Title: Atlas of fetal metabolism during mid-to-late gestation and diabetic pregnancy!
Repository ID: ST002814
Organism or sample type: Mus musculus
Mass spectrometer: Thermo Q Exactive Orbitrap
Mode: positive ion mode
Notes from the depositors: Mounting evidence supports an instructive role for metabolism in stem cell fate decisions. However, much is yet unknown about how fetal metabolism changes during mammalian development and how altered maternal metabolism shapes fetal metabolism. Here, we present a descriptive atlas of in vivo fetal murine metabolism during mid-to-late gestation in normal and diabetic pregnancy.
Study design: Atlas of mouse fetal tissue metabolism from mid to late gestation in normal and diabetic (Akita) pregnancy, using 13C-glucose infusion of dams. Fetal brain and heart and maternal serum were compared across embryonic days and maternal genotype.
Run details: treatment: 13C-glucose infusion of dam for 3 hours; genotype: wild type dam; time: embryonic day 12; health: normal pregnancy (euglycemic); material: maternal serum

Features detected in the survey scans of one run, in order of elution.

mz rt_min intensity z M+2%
828.0947 7.90 9.1e4 - -
102.0542 7.95 4.0e5 - -
331.0839 7.95 3.4e5 - -
818.1093 7.95 3.1e5 2 -
166.0255 7.95 2.6e5 - -
330.9976 7.95 2.4e5 - -
247.0916 7.95 2.1e5 - -
97.9914 7.95 1.1e5 - -
125.9849 7.95 1.1e5 - -
709.6235 7.95 1.1e5 - -
507.0498 7.95 9.9e4 - -
114.0549 7.95 9.2e4 - -
652.2971 7.95 8.6e4 - -
829.0957 7.95 8.4e4 - -
450.2118 7.95 8.2e4 - -
146.0432 7.95 7.5e4 - -
73.5244 7.95 6.7e4 - -
293.0696 8.00 3.5e5 - -
150.0667 8.00 3.1e5 - -
645.6036 8.00 3.1e5 - -
323.0547 8.00 2.8e5 - -
315.1324 8.00 2.1e5 - -
810.6218 8.00 1.9e5 - -
315.1021 8.00 1.5e5 - -
374.1029 8.00 1.4e5 - -
478.0963 8.00 1.3e5 - -
88.0385 8.00 1.2e5 - -
279.1580 8.00 1.1e5 - -
107.0532 8.00 1.0e5 - -
846.6529 8.00 9.8e4 - -
846.7997 8.00 5.7e4 - -
246.1329 8.00 4.6e4 - -
293.1187 8.05 3.9e5 - -
959.1608 8.05 3.9e5 1 54
943.1838 8.05 2.6e5 1 62
637.1140 8.05 2.2e5 2 -
420.1081 8.05 1.8e5 - -
607.1557 8.05 1.6e5 1 -
78.7658 8.05 1.5e5 - -
151.0700 8.05 1.0e5 - -
332.0925 8.05 9.9e4 - -
317.0014 8.05 7.5e4 - -
313.1746 8.05 7.0e4 - -
299.3042 8.05 6.2e4 - -
654.2989 8.05 5.9e4 - -
337.0480 8.10 2.7e5 1 -
315.1414 8.10 1.1e5 - -
191.1635 8.10 8.3e4 - -
164.0913 8.10 6.3e4 - -
239.1381 8.15 3.4e5 1 -
164.0735 8.15 1.8e5 - -
371.0740 8.15 1.7e5 - -
176.0762 8.15 1.5e5 - -
176.0393 8.15 1.2e5 - -
490.1613 8.15 1.2e5 - -
314.9905 8.15 7.0e4 - -
161.0827 8.20 1.8e5 - -
113.0709 8.20 1.2e5 - -
363.0341 8.20 8.1e4 - -
504.1838 8.20 6.8e4 - -
135.1012 8.20 6.3e4 - -
749.9926 8.20 6.2e4 - -
241.1537 8.20 5.6e4 - -
172.1520 8.20 4.5e4 - -
681.9032 8.20 4.2e4 - -
391.2825 8.20 3.8e4 - -
212.0804 8.20 3.5e4 - -
102.0915 8.20 3.4e4 - -
300.0760 8.20 2.8e4 - -
334.0812 8.26 2.5e5 - -
212.1281 8.26 1.3e5 - -
351.1075 8.26 1.2e5 - -
651.1060 8.26 5.2e4 - -
228.1225 8.26 3.7e4 - -
669.0692 8.31 1.1e5 1 72
256.1644 8.31 1.0e5 - -
238.0914 8.31 3.9e4 - -
673.0639 8.31 3.9e4 - -
219.1736 8.31 3.9e4 - -
714.4224 8.31 3.6e4 - -
685.0458 8.31 3.5e4 - -
144.9817 8.31 2.7e4 - -
195.0873 8.31 2.3e4 - -
106.0863 8.31 2.2e4 - -
393.0555 8.31 2.1e4 - -
171.1373 8.31 2.0e4 - -
143.0811 8.31 1.9e4 - -
560.0768 8.36 1.3e5 - -
88.1124 8.36 6.8e4 - -
487.0792 8.36 5.4e4 - -
376.9916 8.36 4.5e4 - -
125.0707 8.36 3.3e4 - -
133.0794 8.36 2.7e4 - -
279.1281 8.42 1.7e5 1 -
234.9933 8.42 1.4e5 - -
212.0838 8.42 9.8e4 - -
212.0625 8.42 8.6e4 - -
190.0467 8.42 8.2e4 - -
360.1485 8.42 7.5e4 - -
664.0736 8.42 7.1e4 1 -
247.1279 8.42 5.4e4 - -
176.0306 8.42 5.4e4 - -
257.0610 8.42 4.0e4 - -
195.0021 8.42 3.9e4 - -
98.9844 8.42 3.3e4 - -
313.0685 8.42 3.0e4 - -
192.1589 8.42 2.0e4 - -
101.0711 8.42 1.9e4 - -
135.0663 8.42 1.8e4 - -
195.0421 8.47 3.2e5 - -
205.0813 8.47 2.2e5 1 -
236.0892 8.47 1.9e5 - -
446.1780 8.47 1.3e5 - -
305.1445 8.47 7.6e4 - -
371.9953 8.47 7.3e4 - -
146.0266 8.47 6.7e4 - -
189.0864 8.47 5.2e4 - -
663.0749 8.47 4.5e4 - -
472.0085 8.47 4.4e4 - -
343.1225 8.47 2.4e4 - -
112.0869 8.47 2.4e4 - -
252.1434 8.47 2.4e4 - -
208.1902 8.47 1.7e4 - -
251.0688 8.47 1.7e4 - -
257.0735 8.52 1.4e5 - -
370.9980 8.52 8.1e4 - -
450.0168 8.52 7.0e4 - -
235.1152 8.52 6.5e4 - -
473.0086 8.52 4.9e4 - -
212.1152 8.52 3.3e4 - -
447.9891 8.52 2.9e4 - -
172.0962 8.52 1.8e4 - -
176.0661 8.57 1.7e5 - -
234.0244 8.57 9.3e4 - -
263.0126 8.57 5.4e4 - -
329.0820 8.57 4.8e4 - -
231.0966 8.57 4.7e4 - -
365.1040 8.57 3.3e4 - -
193.0969 8.57 2.6e4 - -
142.0860 8.57 1.8e4 - -
126.1024 8.63 1.9e5 - -
171.0048 8.63 8.5e4 - -
191.0657 8.63 5.6e4 - -
206.0660 8.63 2.6e4 - -
110.0713 8.63 2.2e4 - -
337.1517 8.63 2.2e4 - -
212.0769 8.63 2.1e4 - -
471.0047 8.68 3.2e5 - -
329.0942 8.68 1.5e5 - -
122.0269 8.68 1.4e5 - -
371.1855 8.68 1.4e5 - -
329.1999 8.68 8.5e4 - -
323.1800 8.68 8.2e4 - -
429.9780 8.68 7.7e4 - -
122.0810 8.68 6.7e4 - -
315.2266 8.68 4.9e4 - -
157.0797 8.68 4.4e4 - -
492.9867 8.68 2.7e4 - -
400.1434 8.74 3.9e5 1 -
377.1442 8.74 3.8e5 - -
263.0864 8.74 3.6e5 - -
234.0763 8.74 3.1e5 - -
309.1645 8.74 2.0e5 1 25
315.1844 8.74 1.7e5 - -
315.1569 8.74 1.2e5 - -
285.0684 8.74 1.1e5 - -
393.1179 8.74 7.0e4 - -
250.0500 8.74 5.8e4 - -
212.1737 8.74 5.7e4 - -
376.1408 8.74 5.6e4 - -
309.0933 8.74 3.6e4 - -
359.0293 8.74 3.3e4 - -
164.0078 8.79 1.3e5 - -
276.1546 8.85 1.6e5 - -
229.1119 8.85 6.3e4 - -
223.0914 8.85 5.4e4 - -
224.0951 8.85 2.5e4 - -
429.0199 8.90 1.1e5 - -
756.0156 8.90 5.9e4 - -
756.4452 8.90 4.5e4 - -
100.0758 8.90 2.5e4 - -
293.1551 8.96 3.8e5 - -
223.0739 8.96 1.2e5 - -
350.1542 8.96 1.0e5 - -
176.9609 8.96 9.5e4 - -
526.9966 8.96 7.8e4 - -
193.9875 8.96 3.6e4 - -
146.0808 8.96 2.2e4 - -
433.8854 9.01 3.6e5 - -
438.8406 9.01 2.2e5 - -
414.8823 9.01 1.7e5 - -
353.9191 9.01 1.4e5 - -
336.8924 9.01 1.4e5 - -
531.8617 9.01 1.3e5 - -
514.8354 9.01 1.0e5 - -
218.9422 9.01 9.9e4 - -
120.9660 9.01 6.8e4 - -
654.7668 9.01 5.7e4 - -
714.1488 9.01 3.1e4 - -
195.1221 9.01 2.7e4 - -
